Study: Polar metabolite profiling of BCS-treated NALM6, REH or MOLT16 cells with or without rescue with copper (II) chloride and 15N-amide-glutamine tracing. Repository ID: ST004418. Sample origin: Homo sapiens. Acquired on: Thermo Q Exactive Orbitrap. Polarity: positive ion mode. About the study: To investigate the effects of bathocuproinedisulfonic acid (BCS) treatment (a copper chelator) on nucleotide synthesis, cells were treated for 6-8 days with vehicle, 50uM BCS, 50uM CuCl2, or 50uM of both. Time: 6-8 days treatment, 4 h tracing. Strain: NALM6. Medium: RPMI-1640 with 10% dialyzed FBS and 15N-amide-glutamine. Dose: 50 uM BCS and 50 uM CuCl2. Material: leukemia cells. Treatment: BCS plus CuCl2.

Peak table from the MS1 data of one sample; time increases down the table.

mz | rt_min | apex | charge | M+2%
149.082 | 7.54 | 3.2e5 | - | -
166.098 | 7.54 | 3.0e5 | - | -
175.098 | 7.54 | 3.0e5 | - | -
126.066 | 7.54 | 3.0e5 | - | -
173.082 | 7.54 | 2.9e5 | - | -
206.103 | 7.54 | 2.8e5 | - | -
173.092 | 7.54 | 2.7e5 | - | -
155.093 | 7.54 | 2.7e5 | - | -
113.071 | 7.54 | 2.5e5 | - | -
115.087 | 7.54 | 2.5e5 | - | -
193.109 | 7.54 | 2.5e5 | - | -
143.082 | 7.54 | 2.5e5 | - | -
167.093 | 7.54 | 2.4e5 | - | -
461.358 | 7.54 | 2.3e5 | 1 | -
181.109 | 7.54 | 2.1e5 | - | -
95.060 | 7.54 | 1.7e5 | - | -
457.303 | 7.54 | 1.7e5 | - | -
89.071 | 7.54 | 1.4e5 | - | -
129.092 | 7.54 | 1.3e5 | - | -
158.093 | 7.54 | 1.2e5 | - | -
191.093 | 7.54 | 1.2e5 | - | -
176.092 | 7.54 | 1.2e5 | - | -
156.077 | 7.54 | 1.1e5 | - | -
185.092 | 7.54 | 1.0e5 | - | -
151.087 | 7.54 | 8.2e4 | - | -
384.294 | 7.54 | 7.7e4 | - | -
201.124 | 7.54 | 6.7e4 | - | -
156.102 | 7.54 | 6.4e4 | - | -
380.153 | 7.54 | 6.3e4 | - | -
438.219 | 7.54 | 6.1e4 | - | -
84.056 | 7.54 | 6.0e4 | - | -
467.008 | 7.54 | 6.0e4 | - | -
515.120 | 7.54 | 5.8e4 | - | -
142.086 | 7.54 | 5.8e4 | - | -
191.112 | 7.54 | 5.6e4 | - | -
147.044 | 7.56 | 5.6e5 | 1 | -
119.049 | 7.56 | 5.0e5 | - | -
197.045 | 7.56 | 4.6e5 | 1 | -
209.044 | 7.56 | 3.0e5 | - | -
144.096 | 7.56 | 2.6e5 | - | -
381.043 | 7.56 | 2.2e5 | - | -
118.065 | 7.56 | 1.9e5 | - | -
279.070 | 7.56 | 1.8e5 | - | -
113.023 | 7.56 | 1.7e5 | - | -
173.045 | 7.56 | 1.5e5 | - | -
421.036 | 7.56 | 1.5e5 | - | -
229.154 | 7.56 | 1.4e5 | - | -
453.173 | 7.56 | 1.2e5 | - | -
547.128 | 7.56 | 1.1e5 | - | -
382.133 | 7.56 | 1.1e5 | - | -
366.052 | 7.56 | 9.3e4 | - | -
164.143 | 7.56 | 8.8e4 | - | -
533.131 | 7.56 | 7.9e4 | - | -
155.071 | 7.56 | 6.5e4 | - | -
352.319 | 7.56 | 6.3e4 | - | -
221.065 | 7.56 | 6.1e4 | - | -
71.013 | 7.56 | 6.0e4 | - | -
132.089 | 7.56 | 5.2e4 | - | -
161.096 | 7.56 | 5.2e4 | - | -
301.031 | 7.59 | 2.9e5 | - | -
143.034 | 7.59 | 2.4e5 | - | -
377.087 | 7.59 | 1.5e5 | - | -
399.068 | 7.59 | 1.3e5 | - | -
194.113 | 7.59 | 1.1e5 | - | -
185.045 | 7.59 | 9.5e4 | - | -
179.034 | 7.59 | 7.7e4 | - | -
271.061 | 7.59 | 7.6e4 | - | -
85.028 | 7.59 | 6.7e4 | - | -
121.065 | 7.59 | 6.4e4 | - | -
135.102 | 7.59 | 6.2e4 | - | -
280.161 | 7.59 | 5.5e4 | - | -
75.055 | 7.59 | 5.4e4 | - | -
703.007 | 7.61 | 1.3e5 | - | -
263.094 | 7.61 | 8.1e4 | - | -
318.117 | 7.61 | 7.4e4 | - | -
236.998 | 7.61 | 6.8e4 | - | -
137.060 | 7.61 | 6.4e4 | - | -
113.035 | 7.61 | 5.1e4 | - | -
367.048 | 7.63 | 4.1e5 | - | -
418.960 | 7.63 | 2.3e5 | - | -
220.094 | 7.63 | 1.6e5 | - | -
91.054 | 7.63 | 7.3e4 | - | -
388.034 | 7.63 | 7.0e4 | - | -
191.034 | 7.63 | 5.9e4 | - | -
103.087 | 7.66 | 3.5e5 | - | -
399.144 | 7.66 | 1.8e5 | - | -
389.117 | 7.66 | 1.2e5 | - | -
326.083 | 7.66 | 1.1e5 | - | -
426.123 | 7.66 | 8.3e4 | - | -
87.055 | 7.66 | 6.9e4 | - | -
163.039 | 7.66 | 6.5e4 | - | -
214.180 | 7.66 | 5.8e4 | - | -
150.076 | 7.68 | 6.1e4 | - | -
158.165 | 7.68 | 5.4e4 | - | -
201.051 | 7.71 | 1.2e5 | - | -
208.103 | 7.71 | 6.0e4 | - | -
307.266 | 7.71 | 5.2e4 | - | -
435.206 | 7.73 | 1.6e5 | - | -
150.128 | 7.73 | 1.2e5 | - | -
308.036 | 7.73 | 1.1e5 | - | -
148.097 | 7.73 | 9.1e4 | - | -
498.083 | 7.73 | 8.4e4 | - | -
198.076 | 7.73 | 5.3e4 | - | -
418.960 | 7.76 | 6.3e5 | - | -
125.071 | 7.76 | 6.2e5 | - | -
814.930 | 7.76 | 6.1e5 | - | -
138.103 | 7.76 | 5.4e5 | - | -
179.093 | 7.76 | 5.4e5 | - | -
127.087 | 7.76 | 5.1e5 | - | -
175.098 | 7.76 | 5.1e5 | - | -
139.123 | 7.76 | 4.5e5 | - | -
239.148 | 7.76 | 4.5e5 | - | -
126.066 | 7.76 | 4.3e5 | - | -
166.098 | 7.76 | 4.1e5 | - | -
152.082 | 7.76 | 3.9e5 | - | -
138.066 | 7.76 | 3.5e5 | - | -
129.102 | 7.76 | 3.3e5 | - | -
143.082 | 7.76 | 3.1e5 | - | -
139.087 | 7.76 | 3.0e5 | - | -
194.104 | 7.76 | 2.8e5 | - | -
262.091 | 7.76 | 2.6e5 | - | -
170.093 | 7.76 | 2.6e5 | - | -
165.077 | 7.76 | 2.5e5 | - | -
134.071 | 7.76 | 2.5e5 | - | -
128.082 | 7.76 | 2.4e5 | - | -
286.054 | 7.76 | 2.4e5 | - | -
721.503 | 7.76 | 2.2e5 | 1 | -
185.092 | 7.76 | 2.0e5 | - | -
156.077 | 7.76 | 1.8e5 | - | -
123.092 | 7.76 | 1.8e5 | - | -
137.071 | 7.76 | 1.8e5 | - | -
786.595 | 7.76 | 1.8e5 | - | -
188.093 | 7.76 | 1.6e5 | - | -
155.082 | 7.76 | 1.6e5 | - | -
127.050 | 7.76 | 1.4e5 | - | -
153.066 | 7.76 | 1.3e5 | - | -
171.077 | 7.76 | 1.2e5 | - | -
300.200 | 7.76 | 1.2e5 | - | -
202.180 | 7.76 | 1.1e5 | - | -
117.068 | 7.76 | 1.1e5 | - | -
126.055 | 7.76 | 1.0e5 | - | -
366.137 | 7.76 | 1.0e5 | - | -
297.133 | 7.76 | 8.4e4 | - | -
171.040 | 7.76 | 8.3e4 | - | -
213.123 | 7.76 | 8.3e4 | - | -
630.046 | 7.76 | 8.0e4 | - | -
506.257 | 7.76 | 7.7e4 | - | -
237.196 | 7.76 | 7.1e4 | - | -
256.175 | 7.78 | 7.1e4 | - | -
279.090 | 7.81 | 1.4e5 | - | -
219.174 | 7.81 | 5.3e4 | - | -
177.087 | 7.81 | 5.2e4 | - | -
318.078 | 7.83 | 4.5e5 | - | -
194.118 | 7.83 | 1.1e5 | - | -
289.054 | 7.86 | 3.0e5 | 1 | -
261.060 | 7.86 | 2.7e5 | 1 | -
290.086 | 7.86 | 2.2e5 | - | -
257.026 | 7.86 | 1.4e5 | - | -
205.191 | 7.86 | 8.4e4 | - | -
334.052 | 7.86 | 5.4e4 | - | -
156.029 | 7.88 | 5.6e5 | - | -
222.097 | 7.88 | 3.6e5 | - | -
89.035 | 7.88 | 2.5e5 | - | -
329.046 | 7.88 | 2.4e5 | - | -
200.056 | 7.88 | 1.1e5 | - | -
371.091 | 7.88 | 8.3e4 | - | -
117.018 | 7.88 | 5.9e4 | - | -
347.057 | 7.88 | 5.9e4 | - | -
230.015 | 7.88 | 5.2e4 | - | -
144.066 | 7.91 | 3.0e5 | - | -
252.008 | 7.91 | 9.0e4 | - | -
319.081 | 7.91 | 6.2e4 | - | -
277.088 | 7.91 | 6.0e4 | - | -
148.032 | 7.91 | 5.1e4 | - | -
246.000 | 7.93 | 5.0e5 | - | -
379.085 | 7.93 | 1.1e5 | - | -
380.147 | 7.93 | 1.0e5 | - | -
212.056 | 7.93 | 7.8e4 | - | -
355.097 | 7.93 | 6.8e4 | - | -
274.186 | 7.93 | 5.3e4 | - | -
162.040 | 7.96 | 4.3e5 | - | -
229.081 | 7.96 | 3.4e5 | - | -
252.107 | 7.96 | 2.0e5 | - | -
146.081 | 7.96 | 9.7e4 | - | -
130.159 | 7.96 | 9.5e4 | - | -
157.033 | 7.96 | 5.9e4 | - | -
173.092 | 7.98 | 5.9e5 | 1 | -
359.107 | 7.98 | 3.3e5 | 1 | -
387.121 | 7.98 | 1.9e5 | - | -
251.987 | 7.98 | 8.4e4 | - | -
401.067 | 7.98 | 6.6e4 | - | -
282.057 | 7.98 | 6.0e4 | - | -
277.039 | 7.98 | 5.9e4 | - | -
233.045 | 7.98 | 5.4e4 | - | -
236.014 | 8.01 | 5.8e5 | 1 | -
385.127 | 8.01 | 1.6e5 | - | -
296.071 | 8.01 | 1.2e5 | - | -
198.089 | 8.01 | 1.0e5 | - | -
244.128 | 8.01 | 6.1e4 | - | -
317.046 | 8.01 | 5.3e4 | - | -
245.125 | 8.03 | 2.2e5 | - | -
188.056 | 8.03 | 1.3e5 | - | -
328.021 | 8.03 | 9.9e4 | - | -
259.092 | 8.03 | 5.3e4 | - | -
154.990 | 8.06 | 2.0e5 | - | -
164.067 | 8.06 | 1.6e5 | - | -
250.104 | 8.06 | 1.1e5 | - | -
347.106 | 8.06 | 1.1e5 | - | -
139.018 | 8.06 | 6.3e4 | - | -
370.072 | 8.08 | 1.8e5 | - | -
330.080 | 8.08 | 8.4e4 | - | -
375.089 | 8.08 | 5.3e4 | - | -
247.128 | 8.11 | 4.4e5 | - | -
74.024 | 8.11 | 1.0e5 | - | -
386.048 | 8.11 | 8.1e4 | - | -
224.076 | 8.11 | 7.6e4 | - | -
597.971 | 8.11 | 6.3e4 | - | -
255.008 | 8.11 | 5.4e4 | - | -
358.367 | 8.11 | 5.2e4 | - | -
149.027 | 8.13 | 6.2e5 | - | -
172.067 | 8.13 | 5.8e5 | - | -
348.091 | 8.13 | 2.9e5 | - | -
810.129 | 8.13 | 2.9e5 | 1 | 32
154.044 | 8.13 | 7.5e4 | - | -
188.035 | 8.13 | 5.7e4 | - | -
384.091 | 8.16 | 1.6e5 | - | -
278.026 | 8.16 | 1.2e5 | - | -
229.062 | 8.16 | 6.8e4 | - | -
368.970 | 8.16 | 5.4e4 | - | -
256.044 | 8.18 | 5.4e5 | 1 | -
103.087 | 8.18 | 2.2e5 | - | -
307.039 | 8.18 | 1.8e5 | - | -
312.976 | 8.18 | 5.9e4 | - | -
87.055 | 8.18 | 5.1e4 | - | -
243.047 | 8.21 | 3.3e5 | - | -
209.003 | 8.21 | 2.6e5 | - | -
149.035 | 8.21 | 2.1e5 | - | -
221.065 | 8.21 | 9.9e4 | - | -
109.040 | 8.21 | 8.8e4 | - | -
181.058 | 8.21 | 6.3e4 | - | -
211.169 | 8.21 | 5.5e4 | - | -
139.050 | 8.23 | 5.3e5 | - | -
121.040 | 8.23 | 4.6e5 | - | -
230.065 | 8.23 | 4.0e5 | - | -
248.076 | 8.23 | 3.1e5 | 1 | -
204.064 | 8.23 | 2.1e5 | - | -
375.081 | 8.23 | 1.8e5 | - | -
204.086 | 8.23 | 1.5e5 | - | -
216.050 | 8.23 | 1.0e5 | - | -
186.053 | 8.23 | 8.5e4 | - | -
358.041 | 8.23 | 8.4e4 | - | -
182.009 | 8.23 | 5.1e4 | - | -
381.019 | 8.23 | 5.0e4 | - | -
123.055 | 8.26 | 3.0e5 | - | -
361.053 | 8.26 | 1.0e5 | - | -
290.099 | 8.26 | 9.2e4 | - | -
393.101 | 8.26 | 6.1e4 | - | -
160.061 | 8.28 | 6.4e5 | - | -
347.087 | 8.28 | 2.2e5 | - | -
187.071 | 8.28 | 1.0e5 | - | -
300.069 | 8.28 | 8.4e4 | - | -
361.207 | 8.28 | 7.3e4 | - | -
269.039 | 8.31 | 5.0e5 | - | -
333.059 | 8.31 | 2.7e5 | - | -
260.075 | 8.31 | 2.6e5 | - | -
328.102 | 8.31 | 2.1e5 | - | -
293.037 | 8.31 | 2.1e5 | - | -
232.081 | 8.31 | 1.8e5 | - | -
227.102 | 8.31 | 1.3e5 | - | -
173.021 | 8.31 | 1.2e5 | - | -
356.098 | 8.31 | 1.1e5 | - | -
353.024 | 8.31 | 8.5e4 | - | -
98.984 | 8.31 | 8.2e4 | - | -
211.019 | 8.31 | 7.6e4 | - | -
115.050 | 8.31 | 5.0e4 | - | -
354.082 | 8.33 | 6.3e5 | - | -
305.000 | 8.33 | 3.1e5 | - | -
359.038 | 8.33 | 2.9e5 | - | -
214.071 | 8.33 | 2.7e5 | - | -
168.012 | 8.33 | 2.6e5 | - | -
263.086 | 8.33 | 1.8e5 | - | -
325.091 | 8.33 | 1.8e5 | - | -
168.077 | 8.33 | 1.7e5 | - | -
353.086 | 8.33 | 1.7e5 | - | -
234.097 | 8.33 | 1.5e5 | - | -
163.098 | 8.33 | 1.4e5 | - | -
88.039 | 8.33 | 1.3e5 | - | -
236.150 | 8.33 | 1.1e5 | - | -
289.030 | 8.33 | 1.1e5 | - | -
300.993 | 8.33 | 1.0e5 | - | -
175.098 | 8.33 | 9.8e4 | - | -
156.072 | 8.33 | 9.5e4 | - | -
309.032 | 8.33 | 9.2e4 | - | -
347.003 | 8.33 | 9.2e4 | - | -
322.007 | 8.33 | 9.1e4 | - | -
149.082 | 8.33 | 8.9e4 | - | -
245.112 | 8.33 | 8.8e4 | - | -
165.077 | 8.33 | 8.7e4 | - | -
264.107 | 8.33 | 7.7e4 | - | -
263.024 | 8.33 | 7.6e4 | - | -
327.107 | 8.33 | 7.5e4 | - | -
472.239 | 8.33 | 7.5e4 | - | -
177.088 | 8.33 | 7.5e4 | - | -
229.957 | 8.33 | 7.2e4 | - | -
139.087 | 8.33 | 7.1e4 | - | -
291.021 | 8.33 | 6.7e4 | - | -
172.956 | 8.33 | 6.6e4 | - | -
147.077 | 8.33 | 6.6e4 | - | -
143.082 | 8.33 | 6.3e4 | - | -
134.071 | 8.33 | 6.3e4 | - | -
213.016 | 8.33 | 6.1e4 | - | -
153.066 | 8.33 | 5.7e4 | - | -
172.116 | 8.33 | 5.5e4 | - | -
211.947 | 8.33 | 5.1e4 | - | -
331.043 | 8.35 | 5.8e5 | 1 | -
173.056 | 8.35 | 3.9e5 | - | -
180.087 | 8.35 | 2.7e5 | - | -
297.096 | 8.35 | 2.3e5 | - | -
217.082 | 8.35 | 2.2e5 | - | -
143.045 | 8.35 | 1.3e5 | - | -
603.072 | 8.35 | 1.1e5 | - | -
347.016 | 8.35 | 1.1e5 | - | -
332.063 | 8.35 | 9.1e4 | - | -
344.992 | 8.35 | 7.4e4 | - | -
337.018 | 8.35 | 7.3e4 | - | -
530.051 | 8.35 | 7.3e4 | - | -
276.002 | 8.35 | 7.1e4 | - | -
413.061 | 8.35 | 5.8e4 | - | -
333.092 | 8.35 | 5.2e4 | - | -
666.130 | 8.38 | 3.6e5 | 1 | -
302.052 | 8.38 | 2.0e5 | - | -
319.021 | 8.38 | 2.0e5 | - | -
325.029 | 8.38 | 1.5e5 | - | -
234.060 | 8.38 | 1.4e5 | - | -
330.046 | 8.38 | 1.4e5 | - | -
249.060 | 8.38 | 1.2e5 | - | -
181.009 | 8.38 | 8.9e4 | - | -
281.066 | 8.38 | 8.8e4 | - | -
247.139 | 8.40 | 8.4e4 | - | -
258.044 | 8.40 | 6.7e4 | - | -
190.071 | 8.43 | 3.2e5 | - | -
407.021 | 8.43 | 1.0e5 | - | -
104.071 | 8.45 | 5.2e5 | - | -
160.024 | 8.45 | 1.6e5 | - | -
271.042 | 8.45 | 1.4e5 | - | -
140.034 | 8.45 | 1.3e5 | - | -
262.999 | 8.45 | 1.3e5 | - | -
357.081 | 8.45 | 1.2e5 | - | -
265.055 | 8.45 | 1.2e5 | - | -
200.017 | 8.45 | 9.5e4 | - | -
231.050 | 8.45 | 9.1e4 | - | -
261.071 | 8.45 | 7.7e4 | - | -
282.081 | 8.45 | 6.4e4 | - | -
374.154 | 8.45 | 6.3e4 | - | -
230.006 | 8.45 | 5.1e4 | - | -
195.061 | 8.48 | 2.8e5 | - | -
397.072 | 8.48 | 2.6e5 | - | -
234.076 | 8.48 | 2.2e5 | - | -
322.105 | 8.48 | 1.6e5 | - | -
216.086 | 8.48 | 1.1e5 | - | -
277.128 | 8.48 | 1.0e5 | - | -
204.050 | 8.48 | 9.3e4 | - | -
324.091 | 8.48 | 7.8e4 | - | -
392.117 | 8.48 | 7.7e4 | - | -
332.075 | 8.48 | 7.6e4 | - | -
320.096 | 8.48 | 7.5e4 | - | -
75.100 | 8.48 | 6.5e4 | - | -
313.033 | 8.50 | 5.1e5 | - | -
178.035 | 8.50 | 1.5e5 | - | -
290.054 | 8.50 | 1.5e5 | - | -
349.075 | 8.50 | 1.4e5 | - | -
312.036 | 8.50 | 1.2e5 | - | -
359.056 | 8.50 | 1.1e5 | - | -
201.051 | 8.50 | 8.2e4 | - | -
163.072 | 8.50 | 8.0e4 | - | -
230.113 | 8.50 | 7.9e4 | - | -
287.036 | 8.50 | 7.8e4 | - | -
371.057 | 8.50 | 5.6e4 | - | -
291.051 | 8.53 | 5.9e5 | - | -
288.070 | 8.53 | 4.6e5 | 1 | -
308.077 | 8.53 | 3.7e5 | - | -
246.060 | 8.53 | 1.9e5 | - | -
147.040 | 8.53 | 1.8e5 | - | -
301.052 | 8.53 | 1.8e5 | - | -
337.075 | 8.53 | 1.5e5 | - | -
270.060 | 8.53 | 1.4e5 | - | -
219.097 | 8.53 | 1.3e5 | - | -
372.138 | 8.53 | 1.3e5 | - | -
251.051 | 8.53 | 1.1e5 | - | -
257.076 | 8.53 | 1.0e5 | - | -
307.080 | 8.53 | 1.0e5 | - | -
304.065 | 8.53 | 9.8e4 | - | -
229.043 | 8.53 | 9.2e4 | - | -
196.074 | 8.53 | 8.9e4 | - | -
316.063 | 8.53 | 7.6e4 | - | -
245.046 | 8.53 | 6.8e4 | - | -
318.080 | 8.55 | 3.6e5 | 1 | -
319.045 | 8.55 | 3.2e5 | - | -
336.072 | 8.55 | 3.1e5 | - | -
341.027 | 8.55 | 3.1e5 | - | -
